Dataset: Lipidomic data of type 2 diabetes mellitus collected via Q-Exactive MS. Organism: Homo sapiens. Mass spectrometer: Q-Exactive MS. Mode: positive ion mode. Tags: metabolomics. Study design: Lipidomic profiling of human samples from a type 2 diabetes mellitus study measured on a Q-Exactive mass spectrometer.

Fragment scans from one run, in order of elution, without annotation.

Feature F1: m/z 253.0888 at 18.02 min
59.0611:100 108.9267:50 116.9681:50 195.0359:45 168.9837:39 132.9630:14 126.9371:10 211.0308:5 150.9552:4 92.0197:3 193.0031:3 150.9738:3 90.9164:2 196.0403:1

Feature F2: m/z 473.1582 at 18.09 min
195.0359:100 116.9681:97 237.0826:95 134.9787:8 92.0219:5 152.9886:3 238.0861:3 237.1073:2 237.0578:2 413.2683:2 196.0394:1 117.9715:1 103.0755:1

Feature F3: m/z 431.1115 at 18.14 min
195.0359:100 116.9681:91 237.0825:70 134.9783:6 152.9886:3 238.0862:2 196.0396:2 92.0233:2

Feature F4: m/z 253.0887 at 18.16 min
59.0611:100 108.9267:73 168.9837:56 116.9680:55 195.0358:41 132.9628:20 126.9370:13 211.0301:7 150.9556:4 92.0207:3 193.0026:3 90.9162:3 134.9782:3 150.9733:3

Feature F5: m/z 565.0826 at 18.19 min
195.0358:100 116.9680:63 371.0537:62 329.0065:9 268.9492:7 310.9966:6 118.9836:5 184.8555:3 353.0432:3 159.0148:3 372.0555:3 196.0395:2 134.9785:2 192.8972:2

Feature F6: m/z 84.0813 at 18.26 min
55.0550:100 53.0029:22 84.0814:22 79.0406:5

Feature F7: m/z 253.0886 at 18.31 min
59.0611:100 116.9681:48 195.0360:44 108.9267:36 168.9838:24 132.9630:9 126.9371:7 211.0304:4 193.0037:3 150.9558:2 92.0195:2 150.9738:2 134.9788:2 152.9891:1

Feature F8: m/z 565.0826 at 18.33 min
195.0359:100 371.0539:71 116.9681:59 329.0072:8 268.9494:7 310.9962:5 118.9837:4 372.0577:4 184.8558:4 159.0147:3 353.0434:3 134.9785:2 196.0393:2 192.8973:2

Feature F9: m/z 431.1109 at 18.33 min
195.0359:100 116.9681:97 237.0826:71 134.9787:5 92.0197:4 152.9892:3 238.0857:2 194.0519:2 237.1074:1 165.0912:1 237.0576:1

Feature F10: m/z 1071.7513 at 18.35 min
877.7238:100 217.0176:27 878.7272:18 81.0705:6 597.4850:6 95.0859:4 195.0360:3 92.0191:3 116.9683:3 575.5003:3 599.4993:3 621.4859:3 93.0702:2 80.9483:2

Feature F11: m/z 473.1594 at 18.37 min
195.0359:100 116.9681:97 237.0825:85 134.9780:8 152.9892:6 238.0849:4 196.0391:4 237.0574:2 194.8442:1 247.2496:1

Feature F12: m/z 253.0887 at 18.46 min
59.0612:100 108.9268:87 168.9838:62 116.9681:54 195.0359:48 132.9629:21 126.9370:17 211.0305:9 150.9730:4 90.9165:4 150.9552:4 193.0024:4 134.9783:1 152.9887:1

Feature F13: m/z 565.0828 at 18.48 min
195.0359:100 371.0538:76 116.9681:58 329.0071:10 310.9964:7 268.9491:7 118.9838:4 159.0148:4 372.0568:4 353.0439:3 184.8556:3 192.8974:3 134.9782:3 196.0392:2

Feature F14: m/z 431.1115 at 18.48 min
116.9680:100 195.0358:99 237.0824:77 134.9785:7 152.9888:4 196.0387:2 238.0857:2 194.0520:2 92.0195:1

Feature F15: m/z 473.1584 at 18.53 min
116.9681:100 195.0359:91 237.0826:73 134.9790:7 92.0207:6 152.9892:4 238.0855:3 413.2673:1

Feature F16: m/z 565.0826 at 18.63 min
195.0358:100 371.0537:78 116.9680:59 329.0067:10 268.9493:6 310.9965:6 118.9837:4 372.0565:4 353.0433:3 159.0146:3 184.8559:3 134.9783:3 196.0392:2 192.8974:2

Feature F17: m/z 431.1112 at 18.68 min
195.0359:100 116.9681:95 237.0826:70 134.9782:7 152.9891:4 196.0395:2 238.0864:2 92.0195:2 194.0518:2

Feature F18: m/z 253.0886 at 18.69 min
59.0611:100 108.9268:85 168.9837:62 116.9681:51 195.0360:43 132.9629:20 126.9370:14 211.0304:7 193.0028:5 150.9554:4 90.9164:4 150.9735:3 92.0209:3 193.0195:1

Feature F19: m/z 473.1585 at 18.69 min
195.0359:100 116.9681:97 237.0826:96 134.9784:7 92.0226:5 238.0863:5 196.0398:4 152.9892:3 237.0578:2 117.9721:1

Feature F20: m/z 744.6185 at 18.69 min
550.5916:100 195.0359:87 116.9681:69 551.5945:14 282.3156:9 57.0706:5 184.0733:4 296.3308:4 58.0659:4 71.0861:4 134.9785:2 83.0859:1 152.9886:1 85.1016:1

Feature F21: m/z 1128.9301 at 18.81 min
184.0731:100 520.3393:33 86.0969:14 124.9998:8 934.7917:3 521.3430:3 195.0360:2 104.1072:2 185.0770:1 933.7740:1 116.9680:1 502.3271:1 98.9844:1

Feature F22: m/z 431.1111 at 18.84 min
195.0359:100 116.9681:89 237.0826:66 134.9784:5 152.9891:4 196.0394:3 238.0858:2 194.0519:2

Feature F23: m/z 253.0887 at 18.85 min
59.0612:100 108.9268:61 116.9681:48 195.0360:48 168.9838:42 132.9628:13 126.9370:10 211.0305:5 92.0207:4 150.9559:3 193.0034:3 90.9166:3 150.9738:3

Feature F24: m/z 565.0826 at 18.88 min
195.0359:100 116.9681:60 371.0538:59 329.0066:8 268.9492:7 310.9963:6 118.9837:4 159.0146:3 184.8557:3 353.0437:3 134.9785:3 196.0397:3 192.8973:3 372.0589:3

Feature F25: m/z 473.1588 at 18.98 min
116.9681:100 195.0359:98 237.0826:87 134.9784:7 238.0872:4 152.9891:3 196.0393:2 413.2646:2 117.9718:1

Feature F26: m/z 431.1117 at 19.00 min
195.0359:100 116.9681:87 237.0826:71 134.9784:6 152.9890:3 238.0865:2 196.0399:2 194.0520:1

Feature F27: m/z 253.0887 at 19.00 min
108.9268:100 59.0612:96 168.9838:73 116.9681:51 195.0360:45 132.9629:21 126.9371:15 211.0306:9 150.9734:5 90.9165:4 92.0212:4 150.9557:4 193.0029:3 134.9785:2

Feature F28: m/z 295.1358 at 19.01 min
195.0356:100 116.9681:96 237.0824:58 90.9770:16 277.2163:6 59.0611:6 109.1013:6 158.9643:6 81.0705:5 69.0705:4 239.8067:4 82.8674:4 83.0859:4 93.0696:4

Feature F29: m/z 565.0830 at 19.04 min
195.0359:100 371.0539:83 116.9681:60 329.0068:11 268.9497:7 310.9959:6 184.8555:4 372.0585:4 159.0146:4 353.0444:3 118.9836:3 134.9787:3 196.0391:3 152.9889:2

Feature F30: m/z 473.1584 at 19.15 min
195.0359:100 116.9681:87 237.0825:76 134.9784:6 238.0861:4 152.9891:2 196.0396:2 413.2652:1 237.0577:1

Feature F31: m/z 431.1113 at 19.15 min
195.0358:100 116.9680:91 237.0824:65 134.9783:6 152.9887:3 238.0856:3 194.0522:3 196.0399:2

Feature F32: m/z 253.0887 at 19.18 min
108.9268:100 59.0611:96 168.9838:72 116.9681:50 195.0359:41 132.9629:24 126.9371:18 211.0305:9 90.9165:5 150.9732:4 150.9557:4 193.0024:4 92.0208:3 193.0216:2

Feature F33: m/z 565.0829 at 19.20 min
195.0358:100 116.9680:65 371.0536:59 329.0070:9 268.9491:7 310.9965:5 118.9838:4 184.8555:3 196.0388:3 159.0151:3 372.0565:3 353.0408:3 192.8974:2 134.9783:2

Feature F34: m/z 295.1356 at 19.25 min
195.0359:100 116.9681:96 237.0826:66 59.0611:8 277.2166:5 90.9772:4 134.9787:4 105.0702:3 238.0856:3 152.9892:3 92.0202:3 151.1121:2 95.0860:2 107.0859:2

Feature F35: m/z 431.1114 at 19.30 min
195.0358:100 116.9681:91 237.0825:67 134.9783:6 152.9889:3 238.0859:3 196.0393:2 92.0196:2

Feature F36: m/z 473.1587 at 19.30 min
195.0359:100 116.9681:98 237.0826:88 134.9783:7 238.0859:4 152.9887:3 196.0397:3 413.2652:1 117.9715:1 92.0223:1

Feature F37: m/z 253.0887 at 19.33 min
108.9267:100 59.0611:84 168.9837:77 116.9681:43 195.0359:37 132.9629:23 126.9370:14 211.0305:8 150.9733:4 90.9162:4 193.0029:4 150.9555:3 98.9847:1

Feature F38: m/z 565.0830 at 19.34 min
195.0358:100 371.0537:73 116.9681:66 329.0065:9 268.9493:7 310.9960:5 118.9836:4 372.0567:4 184.8559:3 159.0144:3 353.0427:3 134.9782:2 196.0391:2 192.8973:2

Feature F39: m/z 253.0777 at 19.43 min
59.0611:100 108.9267:96 168.9837:68 116.9681:52 195.0359:43 132.9628:23 126.9370:16 211.0306:9 150.9555:5 150.9728:5 90.9165:4 193.0025:3 92.0223:1

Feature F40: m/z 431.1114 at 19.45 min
195.0359:100 116.9681:94 237.0826:74 134.9785:7 194.0514:3 152.9890:3 196.0395:2 238.0857:2 370.3534:1

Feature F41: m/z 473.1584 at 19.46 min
195.0358:100 116.9680:94 237.0824:84 134.9783:7 152.9886:4 196.0385:3 238.0854:2 59.0610:2 92.0240:2 237.1069:1 413.2614:1

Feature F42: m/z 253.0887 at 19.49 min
108.9268:100 59.0611:87 168.9838:80 116.9681:50 195.0359:39 132.9629:23 126.9370:16 211.0308:10 150.9732:5 193.0029:5 150.9560:4 90.9164:4 134.9785:2 98.9846:1

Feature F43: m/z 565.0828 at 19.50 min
195.0359:100 371.0538:68 116.9681:58 329.0071:10 268.9493:7 310.9963:6 184.8557:4 118.9839:4 159.0147:3 372.0578:3 353.0437:3 134.9783:3 192.8970:2 196.0395:2

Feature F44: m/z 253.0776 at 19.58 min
108.9267:100 168.9837:75 59.0611:64 116.9681:37 195.0359:30 132.9628:21 126.9371:18 211.0308:9 150.9733:5 150.9558:4 90.9165:4 193.0026:3 92.0233:3 134.9785:2

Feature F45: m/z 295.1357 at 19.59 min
195.0358:100 116.9680:85 237.0825:67 92.0229:12 277.2170:6 59.0610:6 90.9771:5 152.9891:3 81.0704:3 238.0863:2 133.0651:2 67.0549:2 109.1012:2 220.8998:2

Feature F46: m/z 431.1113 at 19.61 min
195.0358:100 116.9680:89 237.0825:86 134.9784:6 238.0858:3 196.0389:3 152.9885:3 92.0211:1 118.9834:1

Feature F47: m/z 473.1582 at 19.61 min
195.0358:100 116.9680:87 237.0824:76 134.9782:6 152.9888:4 238.0861:3 196.0395:3 413.2647:2 117.9714:1

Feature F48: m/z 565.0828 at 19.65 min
195.0358:100 371.0537:81 116.9681:65 329.0066:10 268.9493:7 310.9960:6 118.9836:4 184.8555:4 372.0568:4 159.0146:3 353.0417:3 134.9783:3 192.8969:2 196.0392:2

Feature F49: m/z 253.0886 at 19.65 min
108.9267:100 168.9837:72 59.0611:67 116.9681:37 195.0358:30 132.9628:23 126.9370:15 211.0307:9 150.9733:5 150.9553:4 90.9163:3 193.0030:3 134.9785:1

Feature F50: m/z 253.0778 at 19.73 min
108.9267:100 168.9837:76 59.0611:69 116.9681:41 195.0359:33 132.9628:22 126.9370:17 211.0305:10 150.9730:6 90.9165:3 193.0022:3 92.0233:3 150.9557:2 193.0203:2

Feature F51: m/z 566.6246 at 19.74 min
328.3569:100 195.0359:35 116.9682:26 372.0575:22 196.0394:18 371.0540:11 329.3605:8 71.0862:7 57.0707:6 356.3871:5 310.3456:5 117.9713:4 85.1016:3 566.6170:3

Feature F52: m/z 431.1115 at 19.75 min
195.0359:100 116.9681:84 237.0826:81 134.9782:5 152.9890:3 238.0855:3 196.0389:2 118.9835:1 117.9716:1

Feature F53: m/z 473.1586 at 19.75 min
195.0359:100 116.9681:98 237.0826:73 134.9784:6 152.9889:4 238.0859:3 196.0392:3 117.9715:1 413.2648:1

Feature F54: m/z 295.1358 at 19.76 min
195.0359:100 116.9681:68 237.0826:67 59.0611:7 90.9770:6 277.2155:5 81.0705:3 134.9783:3 92.0242:3 95.0858:3 67.0549:2 92.0192:2 109.1012:2 105.0696:2

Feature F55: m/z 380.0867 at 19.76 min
195.0359:100 116.9680:75 186.0576:63 90.9776:4 89.0602:4 238.9995:4 242.7499:4 71.0860:4 79.0024:3 75.8885:3 70.0564:3

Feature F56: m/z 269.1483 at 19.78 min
215.1265:100 242.1370:94 56.0503:39 269.1480:34 160.0845:22 209.0218:21 188.1159:13 149.0229:11 116.9683:11 142.9320:11 59.0612:6 166.1226:6 251.2014:5 81.0705:5

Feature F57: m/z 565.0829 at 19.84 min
195.0359:100 371.0539:64 116.9681:62 329.0069:9 268.9493:7 310.9966:6 118.9837:5 184.8557:4 372.0562:3 196.0390:3 159.0151:3 134.9783:3 192.8974:2 353.0423:2

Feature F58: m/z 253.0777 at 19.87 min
108.9268:100 168.9838:73 59.0611:56 116.9681:30 195.0359:26 132.9629:23 126.9371:16 211.0305:9 150.9732:5 193.0024:3 150.9555:3 90.9164:3 193.0204:2 92.0211:2

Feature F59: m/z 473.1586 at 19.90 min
195.0359:100 116.9681:83 237.0826:71 134.9785:6 152.9892:3 238.0863:2 196.0400:2 92.0212:2 413.2645:1 117.9715:1

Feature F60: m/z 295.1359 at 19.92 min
195.0361:100 116.9681:82 237.0826:66 59.0610:8 277.2157:5 134.9785:5 90.9771:5 238.0864:3 196.0395:3 92.0193:2 92.0243:2 93.0703:2 71.0861:2 67.0549:2

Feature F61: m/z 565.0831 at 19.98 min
195.0359:100 371.0538:66 116.9681:57 329.0067:10 268.9496:7 310.9964:6 159.0148:4 372.0570:3 118.9838:3 184.8558:3 353.0431:3 134.9785:3 196.0395:2 192.8973:2

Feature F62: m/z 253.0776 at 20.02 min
108.9267:100 168.9837:76 59.0611:54 116.9681:31 195.0359:26 132.9629:22 126.9370:17 211.0306:10 150.9732:6 90.9163:3 150.9551:3 193.0023:2 193.0199:2 114.9522:1

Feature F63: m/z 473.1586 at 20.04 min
195.0359:100 116.9681:81 237.0825:78 134.9784:7 238.0855:3 152.9887:2 196.0395:2

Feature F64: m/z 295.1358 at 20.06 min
195.0359:100 116.9681:74 237.0824:54 59.0610:7 90.9771:6 277.2167:2 83.0860:2 134.9790:2 81.0703:2 196.0400:2 238.0862:2 171.9859:1 117.9717:1 93.0701:1

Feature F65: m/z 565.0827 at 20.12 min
195.0359:100 371.0537:73 116.9681:65 329.0070:10 268.9492:6 310.9963:6 118.9838:4 184.8557:4 159.0147:4 372.0571:3 353.0433:3 192.8975:2 134.9785:2 196.0390:2

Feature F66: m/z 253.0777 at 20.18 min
108.9267:100 168.9837:80 59.0611:45 116.9680:28 132.9628:23 195.0358:20 126.9370:16 211.0303:9 150.9732:6 193.0024:3 90.9163:3 150.9553:3 193.0198:2

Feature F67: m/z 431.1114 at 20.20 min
195.0359:100 116.9681:86 237.0825:69 134.9782:6 238.0859:2 152.9889:2 92.0217:2

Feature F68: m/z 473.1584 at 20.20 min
195.0359:100 237.0825:78 116.9681:75 134.9784:6 238.0852:3 196.0395:3 152.9891:3

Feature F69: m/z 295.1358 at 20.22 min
195.0359:100 116.9681:81 237.0825:61 59.0611:6 134.9782:6 277.2159:5 90.9771:3 81.0702:2 95.0859:2 93.0702:2 152.9891:2 194.9675:1 109.1011:1 105.0700:1

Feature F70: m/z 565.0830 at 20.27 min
195.0359:100 116.9681:62 371.0539:61 329.0066:8 268.9492:7 310.9966:6 118.9838:4 372.0566:3 134.9786:3 184.8555:3 192.8975:3 353.0439:2 196.0396:2 159.0146:2

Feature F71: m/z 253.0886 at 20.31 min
108.9268:100 168.9838:74 59.0612:42 116.9682:25 132.9630:22 195.0360:19 126.9371:17 211.0309:9 150.9735:4 90.9166:4 150.9554:3 193.0027:3 193.0203:2 92.0196:1

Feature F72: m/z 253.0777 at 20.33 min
108.9268:100 168.9838:78 59.0612:43 116.9681:27 195.0360:21 132.9629:21 126.9371:17 211.0308:9 150.9734:5 90.9165:3 193.0023:3 150.9557:3 92.0236:2 98.9846:2

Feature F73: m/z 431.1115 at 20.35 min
195.0359:100 116.9681:93 237.0826:79 134.9783:6 152.9890:3 238.0858:2 196.0392:2 92.0231:1

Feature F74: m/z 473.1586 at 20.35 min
195.0358:100 237.0824:77 116.9680:75 134.9783:6 238.0854:3 152.9890:3 196.0392:3

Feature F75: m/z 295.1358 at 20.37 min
195.0360:100 116.9681:76 237.0826:59 59.0612:8 90.9771:6 134.9787:5 277.2147:2 92.0243:2 238.0867:2 196.0396:2 152.9887:2 93.0704:2 69.0706:2 92.0194:1

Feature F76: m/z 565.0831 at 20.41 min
195.0359:100 116.9681:64 371.0538:62 329.0069:9 268.9494:7 310.9965:5 118.9838:5 159.0149:3 372.0578:3 184.8555:3 353.0430:3 196.0391:3 134.9784:3 192.8977:2

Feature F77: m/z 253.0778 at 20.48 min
108.9268:100 168.9838:81 59.0612:35 116.9681:23 132.9629:21 126.9371:18 195.0360:16 211.0308:10 150.9732:5 90.9164:3 150.9555:3 193.0021:2 193.0201:2

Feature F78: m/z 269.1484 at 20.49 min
215.1264:100 242.1371:89 56.0503:52 269.1481:40 209.0206:23 160.0835:17 116.9684:15 142.9322:14 188.1161:14 97.0766:10 149.0234:5 59.0612:5 70.0657:5 81.0706:5

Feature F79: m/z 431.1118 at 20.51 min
195.0359:100 116.9681:82 237.0826:72 134.9783:5 152.9892:3 238.0855:2 196.0396:2

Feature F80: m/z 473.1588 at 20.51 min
195.0359:100 116.9681:79 237.0826:77 134.9784:6 152.9890:3 196.0394:3 238.0861:3 413.2645:1 118.9838:1

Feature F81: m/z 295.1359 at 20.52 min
195.0360:100 237.0827:72 116.9682:64 134.9789:5 59.0611:5 92.0246:4 277.2158:4 92.0183:4 238.0872:2 90.9769:2 95.0856:2 196.0399:2 109.1012:1 57.0705:1

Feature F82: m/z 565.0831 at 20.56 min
195.0359:100 371.0538:83 116.9681:64 329.0070:12 268.9492:7 310.9961:6 372.0573:4 118.9838:4 184.8559:4 159.0150:3 353.0446:3 196.0389:3 134.9784:2 192.8965:2

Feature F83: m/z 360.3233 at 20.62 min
360.3221:100 125.1074:27 116.9680:11 195.0357:8 174.1269:5 230.2497:5

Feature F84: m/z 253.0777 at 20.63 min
108.9268:100 168.9838:79 59.0612:36 116.9681:23 132.9628:20 195.0358:18 126.9370:17 211.0307:10 150.9734:5 90.9163:3 150.9558:3 193.0022:2 193.0201:2 92.0222:1

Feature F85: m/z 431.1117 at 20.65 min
195.0358:100 116.9681:77 237.0825:57 134.9784:5 238.0860:3 152.9889:2 196.0397:2 92.0222:1

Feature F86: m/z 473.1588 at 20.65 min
195.0359:100 116.9681:92 237.0826:64 134.9784:7 196.0394:4 152.9888:4 238.0857:3 413.2641:1 117.9717:1

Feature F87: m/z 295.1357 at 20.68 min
195.0359:100 116.9681:76 237.0825:62 59.0612:7 134.9785:5 277.2164:4 90.9771:4 92.0203:2 238.0855:2 67.0547:2 151.1115:1 69.0706:1 237.0463:1 109.1011:1

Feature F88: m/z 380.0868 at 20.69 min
195.0356:100 116.9679:93 186.0579:58 239.0001:9 356.0999:6 323.1126:5 217.0173:5 184.1644:5 133.0861:5

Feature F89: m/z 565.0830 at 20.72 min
195.0359:100 371.0540:67 116.9681:64 329.0070:9 310.9969:6 268.9494:6 118.9838:4 159.0149:4 184.8557:3 372.0569:3 353.0441:3 196.0395:3 192.8973:2 134.9787:2

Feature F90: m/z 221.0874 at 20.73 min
118.9837:100 221.0897:76 161.0300:47 179.0404:14 104.9684:8 116.9677:7 80.9481:6 90.9528:5 136.9937:5 102.9523:5 72.0533:3 114.9533:3 71.8896:3

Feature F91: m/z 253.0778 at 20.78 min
108.9267:100 168.9837:80 59.0611:37 116.9681:21 132.9628:20 195.0359:17 126.9370:17 211.0305:10 150.9732:5 90.9164:3 150.9556:2 193.0027:2 253.0783:2 114.9528:1
